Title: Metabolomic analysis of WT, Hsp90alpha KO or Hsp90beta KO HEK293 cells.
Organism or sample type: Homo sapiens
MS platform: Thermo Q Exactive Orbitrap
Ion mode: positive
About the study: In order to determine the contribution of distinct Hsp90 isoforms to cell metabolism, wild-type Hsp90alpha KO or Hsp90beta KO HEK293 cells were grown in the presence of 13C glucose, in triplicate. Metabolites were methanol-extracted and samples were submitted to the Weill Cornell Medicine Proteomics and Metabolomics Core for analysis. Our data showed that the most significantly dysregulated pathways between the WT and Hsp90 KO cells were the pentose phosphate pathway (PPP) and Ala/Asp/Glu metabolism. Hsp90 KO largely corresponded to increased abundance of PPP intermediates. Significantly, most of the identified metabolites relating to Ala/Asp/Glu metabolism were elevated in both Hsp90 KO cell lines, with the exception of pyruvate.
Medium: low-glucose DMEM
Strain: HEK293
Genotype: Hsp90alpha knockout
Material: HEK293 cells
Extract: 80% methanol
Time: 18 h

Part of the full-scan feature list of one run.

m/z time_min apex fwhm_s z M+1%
100.039 6.17 4.3e4 37 - -
217.016 6.19 4.8e4 20 - -
128.953 6.22 3.7e5 35 - -
492.195 6.22 3.5e4 22 - -
262.981 6.24 1.0e5 54 - -
470.213 6.24 9.2e4 21 1 25
222.005 6.26 2.7e5 66 - -
247.004 6.26 6.8e4 54 - -
228.098 6.28 1.0e5 19 - -
112.050 6.30 2.1e5 20 - -
368.039 6.32 4.2e4 14 - -
233.114 6.32 4.1e4 17 - -
292.053 6.35 4.0e4 9 - -
250.042 6.35 3.4e4 9 - -
352.062 6.35 3.0e4 6 - -
144.102 6.37 3.1e5 30 1 7
250.079 6.37 9.8e4 15 - -
286.036 6.37 9.3e4 20 - -
268.008 6.37 9.1e4 30 - -
311.085 6.37 4.5e4 19 - -
473.096 6.37 4.1e4 8 - -
103.053 6.37 3.6e4 14 - -
189.073 6.39 5.0e4 8 - -
208.001 6.39 4.5e4 14 - -
330.037 6.39 4.3e4 10 - -
131.049 6.41 2.6e5 5 - -
292.109 6.41 1.7e5 12 - -
295.027 6.41 7.7e4 22 - -
226.024 6.41 6.7e4 17 - -
237.196 6.41 2.9e4 56 - -
171.113 6.43 4.0e5 81 - -
241.022 6.43 2.5e5 16 - -
150.077 6.43 1.6e5 15 - -
238.012 6.43 1.1e5 14 - -
327.062 6.43 7.6e4 19 - -
200.128 6.43 6.4e4 42 - -
422.065 6.43 5.7e4 11 - -
256.096 6.43 5.3e4 12 - -
282.142 6.43 3.8e4 14 - -
269.074 6.43 3.8e4 9 - -
126.091 6.43 3.2e4 41 - -
188.176 6.43 2.9e4 47 - -
183.974 6.43 2.9e4 44 - -
264.054 6.45 2.0e5 18 - -
189.123 6.45 1.6e5 18 - -
166.073 6.45 7.5e4 15 - -
166.102 6.45 7.2e4 11 - -
166.106 6.45 6.6e4 11 - -
398.114 6.45 5.8e4 15 - -
416.142 6.45 4.9e4 14 - -
125.107 6.45 4.1e4 14 - -
199.169 6.45 3.9e4 46 - -
258.169 6.45 3.4e4 9 - -
191.127 6.45 2.9e4 37 - -
663.131 6.45 2.9e4 15 - -
391.093 6.47 3.1e5 17 1 22
400.083 6.47 1.3e5 10 - -
251.076 6.47 1.1e5 17 - -
118.123 6.47 1.1e5 25 - -
413.155 6.47 7.3e4 11 1 23
260.160 6.47 7.1e4 12 - -
428.082 6.47 6.1e4 14 - -
180.044 6.47 5.3e4 36 - -
155.772 6.47 5.3e4 10 - -
699.269 6.47 5.1e4 10 - -
579.158 6.47 4.9e4 16 - -
120.076 6.47 4.7e4 11 - -
373.208 6.47 4.7e4 5 - -
158.081 6.47 4.3e4 19 - -
104.061 6.47 4.3e4 15 - -
282.048 6.47 4.2e4 10 - -
397.073 6.47 4.0e4 10 - -
274.139 6.47 3.8e4 11 - -
79.054 6.47 3.8e4 11 - -
193.094 6.47 3.5e4 13 - -
248.076 6.47 3.4e4 16 - -
129.054 6.47 2.9e4 20 - -
167.083 6.49 3.9e5 13 - -
188.068 6.49 3.6e5 12 - -
118.065 6.49 2.0e5 13 - -
353.146 6.49 1.2e5 11 - -
190.107 6.49 9.4e4 24 - -
250.050 6.49 8.8e4 16 - -
156.076 6.49 8.4e4 28 - -
204.042 6.49 7.5e4 13 - -
245.060 6.49 6.3e4 16 - -
562.176 6.49 5.9e4 15 - -
192.069 6.49 5.5e4 12 - -
219.134 6.49 4.9e4 25 - -
261.121 6.49 4.7e4 20 - -
421.137 6.49 4.3e4 13 - -
323.053 6.49 3.9e4 7 - -
172.169 6.49 3.8e4 57 - -
181.014 6.49 3.2e4 28 - -
743.223 6.49 3.1e4 11 - -
432.677 6.49 3.0e4 5 - -
246.144 6.49 3.0e4 13 - -
149.060 6.51 3.7e5 13 1 12
410.138 6.51 3.4e5 15 1 24
397.110 6.51 2.8e5 16 - -
518.213 6.51 2.5e5 12 1 41
144.081 6.51 2.3e5 13 1 14
556.172 6.51 2.1e5 13 1 33
289.103 6.51 1.6e5 17 1 20
103.054 6.51 1.5e5 15 - -
286.085 6.51 1.3e5 20 - -
540.195 6.51 1.3e5 13 1 40
305.080 6.51 1.2e5 16 - -
432.120 6.51 9.5e4 15 1 27
194.084 6.51 8.1e4 16 - -
77.038 6.51 7.5e4 11 - -
394.160 6.51 7.4e4 12 - -
91.054 6.51 7.3e4 11 - -
331.164 6.51 7.3e4 10 - -
243.170 6.51 6.4e4 12 - -
172.075 6.51 5.2e4 11 - -
186.185 6.51 4.7e4 56 - -
765.214 6.51 4.6e4 12 - -
183.061 6.51 4.4e4 30 - -
451.651 6.51 4.0e4 6 - -
329.181 6.51 3.9e4 13 - -
330.008 6.51 3.9e4 20 - -
152.047 6.51 3.4e4 17 - -
172.133 6.51 3.1e4 25 - -
285.051 6.51 3.1e4 21 - -
76.076 6.53 7.1e4 17 - -
584.171 6.53 6.0e4 12 - -
235.080 6.53 5.0e4 20 - -
155.776 6.53 4.9e4 10 - -
173.092 6.53 3.5e4 47 - -
683.290 6.53 3.4e4 5 - -
268.126 6.53 2.9e4 16 - -
578.154 6.55 1.8e5 16 - -
175.119 6.55 1.6e5 28 - -
429.132 6.55 8.5e4 10 - -
164.071 6.55 7.3e4 12 - -
148.075 6.55 5.5e4 11 - -
455.069 6.55 5.3e4 18 - -
134.060 6.55 5.2e4 11 - -
236.073 6.55 3.4e4 39 - -
237.086 6.55 3.4e4 6 - -
298.065 6.55 3.2e4 9 - -
151.086 6.55 3.1e4 22 - -
148.097 6.57 3.5e5 15 1 10
281.085 6.57 9.9e4 11 - -
142.948 6.57 8.4e4 49 - -
172.096 6.57 6.5e4 24 - -
482.088 6.57 4.3e4 17 - -
259.103 6.59 8.5e4 9 - -
225.084 6.59 7.3e4 12 - -
169.097 6.59 7.1e4 17 - -
215.095 6.59 5.4e4 6 - -
172.107 6.59 5.0e4 9 - -
245.149 6.59 4.3e4 18 - -
146.081 6.59 3.7e4 53 - -
582.271 6.59 2.8e4 7 - -
203.102 6.61 9.1e4 13 - -
458.210 6.61 7.6e4 12 - -
379.170 6.61 5.7e4 14 - -
174.112 6.61 5.3e4 22 - -
506.210 6.61 5.3e4 6 - -
150.058 6.61 3.9e4 12 - -
500.206 6.63 1.9e5 11 1 29
484.228 6.63 1.3e5 10 1 30
85.028 6.63 8.6e4 5 - -
522.187 6.63 7.6e4 7 - -
758.220 6.63 5.0e4 6 - -
172.116 6.63 4.4e4 21 - -
392.287 6.63 3.4e4 242 - -
235.060 6.63 3.2e4 7 - -
360.176 6.65 7.0e4 8 - -
107.574 6.65 5.3e4 12 - -
146.165 6.65 4.4e4 44 - -
133.063 6.65 4.4e4 9 - -
234.024 6.65 4.1e4 17 - -
204.112 6.67 2.7e5 8 - -
205.120 6.67 1.6e5 10 - -
436.228 6.67 8.6e4 12 1 21
148.042 6.67 7.8e4 16 - -
226.105 6.69 3.5e5 14 1 9
376.154 6.69 3.2e5 16 1 21
335.127 6.69 2.6e5 16 1 20
132.092 6.69 1.9e5 16 - -
357.109 6.69 1.9e5 14 - -
77.724 6.69 7.3e4 8 - -
330.037 6.69 6.1e4 7 - -
87.093 6.69 5.9e4 6 - -
111.724 6.69 5.4e4 8 - -
577.129 6.69 4.0e4 7 - -
466.222 6.71 2.5e5 13 1 28
132.118 6.71 1.7e5 6 - -
132.084 6.71 1.6e5 11 - -
85.028 6.71 1.3e5 6 - -
160.097 6.71 1.0e5 12 - -
488.204 6.71 8.5e4 10 - -
544.170 6.71 6.7e4 13 - -
158.607 6.71 6.2e4 7 - -
407.238 6.71 5.5e4 6 - -
145.049 6.71 5.0e4 12 - -
154.084 6.71 5.0e4 10 - -
